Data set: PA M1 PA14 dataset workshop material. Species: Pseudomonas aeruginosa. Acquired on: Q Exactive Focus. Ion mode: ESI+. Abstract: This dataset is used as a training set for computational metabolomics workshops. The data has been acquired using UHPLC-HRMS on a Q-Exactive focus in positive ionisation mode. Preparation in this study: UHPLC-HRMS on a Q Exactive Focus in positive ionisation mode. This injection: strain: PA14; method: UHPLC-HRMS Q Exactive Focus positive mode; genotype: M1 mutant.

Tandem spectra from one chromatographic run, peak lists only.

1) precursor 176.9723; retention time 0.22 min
90.977: 999
122.088: 189
151.070: 177
176.975: 391

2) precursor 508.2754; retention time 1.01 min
70.066: 15
72.082: 17
138.053: 30
150.053: 15
239.100: 15
239.137: 42
336.189: 101
375.238: 75
391.232: 35
393.211: 72
419.228: 36
437.238: 311
464.248: 30
508.275: 999

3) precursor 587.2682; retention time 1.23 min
70.066: 586
86.097: 165
88.040: 41
143.118: 32
185.056: 85
187.108: 999
203.067: 109
231.062: 243
270.072: 11
288.083: 189
355.162: 11
373.173: 46
401.168: 150
587.267: 81

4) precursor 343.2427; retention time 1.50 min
70.066: 999
71.069: 259
86.097: 212
87.100: 73
98.060: 21
183.150: 50
184.153: 75
211.144: 31
212.148: 61
229.155: 364
230.158: 714
343.242: 501

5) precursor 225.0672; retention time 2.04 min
101.950: 7
113.964: 13
179.060: 164
197.070: 19
207.054: 646
225.065: 999

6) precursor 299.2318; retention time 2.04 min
70.066: 48
84.081: 88
126.091: 57
136.075: 26
138.055: 30
138.091: 20
140.143: 999
154.086: 148
164.070: 39
182.081: 77
253.154: 39
281.149: 12
299.232: 526

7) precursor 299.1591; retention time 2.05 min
70.066: 17
84.081: 148
126.091: 53
136.075: 29
138.054: 24
138.091: 11
140.143: 999
154.086: 159
164.070: 41
182.081: 81
235.143: 14
253.153: 45
299.161: 44

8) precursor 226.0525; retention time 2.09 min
84.960: 62
89.006: 45
114.956: 60
115.964: 27
116.972: 53
117.980: 153
120.044: 680
161.969: 154
162.006: 43
178.031: 573
180.063: 39
190.031: 73
208.042: 999
226.052: 595

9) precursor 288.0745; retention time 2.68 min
113.061: 34
114.064: 12
247.048: 999
270.185: 134

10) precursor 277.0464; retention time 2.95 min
58.996: 40
100.022: 999
178.032: 314
277.048: 462

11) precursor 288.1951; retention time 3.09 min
159.068: 161
160.075: 37
172.075: 63
184.076: 13
185.084: 11
186.091: 15
270.185: 999
288.195: 861

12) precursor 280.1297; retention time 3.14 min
50.955: 49
96.912: 56
100.022: 999
101.025: 493
162.054: 253
181.051: 92
233.921: 66
271.069: 57
280.130: 458

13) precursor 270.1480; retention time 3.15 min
55.055: 26
158.060: 12
159.068: 50
172.075: 26
183.068: 11
184.075: 999
185.083: 692
186.091: 25
188.071: 13
198.091: 54
199.099: 26
217.073: 115
270.148: 470

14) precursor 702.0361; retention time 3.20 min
102.037: 159
128.053: 221
146.027: 999
172.042: 81
190.032: 184
223.011: 86
247.089: 589
289.008: 499
307.019: 168
325.067: 669
333.988: 301
377.977: 185
378.986: 147
702.033: 428

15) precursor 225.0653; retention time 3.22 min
179.060: 227
197.071: 16
207.055: 952
225.065: 999

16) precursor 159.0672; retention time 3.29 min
55.935: 757
56.889: 54
68.096: 57
72.082: 605
90.948: 78
90.977: 96
113.145: 76
118.087: 101
125.961: 100
128.951: 697
135.945: 260
146.962: 450
153.956: 294
159.068: 999

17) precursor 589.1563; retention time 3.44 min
211.087: 999
279.059: 35
320.063: 72
348.057: 38
366.088: 87
379.076: 46
381.113: 28
398.097: 350
525.104: 68
540.125: 39
543.113: 50
558.138: 107
571.144: 80
589.149: 49

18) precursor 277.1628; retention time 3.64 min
57.071: 5
175.063: 161
176.066: 260
178.050: 13
179.054: 6
188.071: 13
189.075: 30
190.082: 7
203.090: 21
277.163: 999

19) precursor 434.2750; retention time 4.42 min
149.133: 43
187.148: 42
191.143: 117
205.159: 552
215.143: 49
219.138: 111
233.154: 999
261.148: 51
265.180: 374
293.175: 680
297.206: 207
325.201: 90
357.228: 168
385.222: 958

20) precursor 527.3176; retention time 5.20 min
112.931: 7
133.145: 7
169.047: 16
187.057: 15
211.130: 160
283.281: 7
301.239: 6
357.187: 146
381.259: 149
418.682: 7
527.318: 999

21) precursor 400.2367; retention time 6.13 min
59.050: 643
103.076: 999
181.071: 30
239.095: 30
293.160: 603
350.701: 15
382.922: 52
382.965: 30

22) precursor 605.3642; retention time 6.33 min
62.982: 102
104.993: 520
149.018: 85
261.144: 198
344.935: 22
379.169: 36
382.834: 26
382.905: 50
382.947: 67
382.993: 26
407.202: 999
435.232: 135
475.402: 22
605.363: 925

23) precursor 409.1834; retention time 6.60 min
55.055: 35
57.071: 418
59.991: 190
89.060: 44
95.076: 23
104.920: 23
116.053: 668
129.078: 24
157.021: 22
172.115: 999
196.126: 27
204.088: 186
233.793: 23
391.351: 27

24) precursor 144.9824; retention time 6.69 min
55.055: 12
62.930: 164
72.081: 29
80.940: 12
99.100: 17
100.076: 45
100.112: 779
103.956: 37
121.966: 999
144.982: 72

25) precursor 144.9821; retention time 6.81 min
62.930: 169
72.082: 17
99.100: 15
100.076: 26
100.113: 348
103.956: 46
121.966: 999
144.982: 77

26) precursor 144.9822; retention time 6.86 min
62.930: 196
72.082: 21
80.940: 12
99.100: 14
100.076: 33
100.113: 452
103.956: 41
121.966: 999
144.982: 81

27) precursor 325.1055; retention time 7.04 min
103.132: 68
128.053: 135
134.050: 71
146.028: 86
172.042: 154
172.890: 68
190.032: 153
214.928: 61
224.780: 69
325.105: 999

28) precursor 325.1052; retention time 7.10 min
51.922: 52
128.053: 94
172.043: 150
190.033: 277
325.105: 999

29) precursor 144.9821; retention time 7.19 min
62.930: 158
80.940: 11
99.100: 11
100.076: 17
100.112: 108
103.956: 40
121.966: 999
144.982: 73

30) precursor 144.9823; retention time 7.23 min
62.930: 182
80.940: 11
99.100: 17
100.076: 15
100.112: 104
103.956: 44
121.966: 999
144.982: 78

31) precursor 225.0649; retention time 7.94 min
142.948: 7
179.060: 137
197.070: 16
207.055: 394
225.065: 999

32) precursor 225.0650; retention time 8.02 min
142.948: 8
179.060: 194
197.070: 20
207.054: 642
225.065: 999

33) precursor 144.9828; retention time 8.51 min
62.930: 176
72.045: 10
80.940: 11
99.101: 13
100.077: 104
100.113: 43
103.956: 51
121.967: 999
122.020: 12
144.983: 40
